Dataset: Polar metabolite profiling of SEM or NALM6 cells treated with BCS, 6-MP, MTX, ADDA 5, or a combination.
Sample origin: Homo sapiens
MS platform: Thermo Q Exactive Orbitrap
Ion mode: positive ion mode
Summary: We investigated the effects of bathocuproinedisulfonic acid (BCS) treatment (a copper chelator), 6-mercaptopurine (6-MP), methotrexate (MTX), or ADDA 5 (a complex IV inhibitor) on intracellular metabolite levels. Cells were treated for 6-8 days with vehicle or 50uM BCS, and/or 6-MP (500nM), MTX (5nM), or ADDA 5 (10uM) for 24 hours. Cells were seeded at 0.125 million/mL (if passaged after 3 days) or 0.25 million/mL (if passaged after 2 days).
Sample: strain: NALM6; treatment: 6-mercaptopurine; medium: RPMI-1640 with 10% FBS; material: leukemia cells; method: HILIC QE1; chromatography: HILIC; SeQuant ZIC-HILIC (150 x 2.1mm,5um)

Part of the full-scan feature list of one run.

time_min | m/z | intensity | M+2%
11.34 | 124.090 | 5.1e5 | -
11.34 | 263.087 | 3.1e5 | -
11.34 | 163.111 | 5.5e4 | -
11.34 | 170.081 | 5.2e4 | -
11.37 | 245.076 | 2.3e5 | -
11.37 | 119.085 | 2.3e5 | -
11.37 | 195.135 | 1.3e5 | -
11.37 | 206.083 | 9.5e4 | -
11.37 | 239.011 | 4.7e4 | -
11.37 | 393.289 | 4.7e4 | -
11.40 | 249.071 | 1.8e5 | -
11.40 | 150.026 | 5.8e4 | -
11.42 | 384.076 | 2.0e5 | -
11.42 | 320.108 | 1.2e5 | -
11.42 | 136.075 | 4.7e4 | -
11.42 | 142.086 | 3.7e4 | -
11.45 | 124.083 | 6.0e5 | -
11.45 | 125.092 | 9.7e4 | -
11.45 | 178.071 | 9.3e4 | -
11.45 | 259.021 | 8.1e4 | -
11.45 | 362.071 | 8.1e4 | -
11.45 | 150.018 | 5.3e4 | -
11.45 | 120.055 | 5.0e4 | -
11.45 | 206.055 | 4.0e4 | -
11.48 | 506.958 | 3.6e5 | -
11.48 | 129.065 | 6.2e4 | -
11.48 | 578.923 | 5.6e4 | -
11.48 | 118.122 | 5.4e4 | -
11.48 | 192.050 | 5.3e4 | -
11.48 | 97.039 | 5.1e4 | -
11.50 | 579.920 | 1.1e5 | -
11.50 | 563.948 | 1.0e5 | -
11.50 | 990.913 | 9.2e4 | -
11.50 | 522.931 | 7.4e4 | -
11.50 | 256.092 | 3.5e4 | -
11.53 | 523.971 | 6.2e5 | -
11.53 | 307.076 | 5.8e5 | -
11.53 | 709.933 | 5.2e5 | -
11.53 | 126.055 | 4.4e5 | -
11.53 | 524.954 | 4.3e5 | -
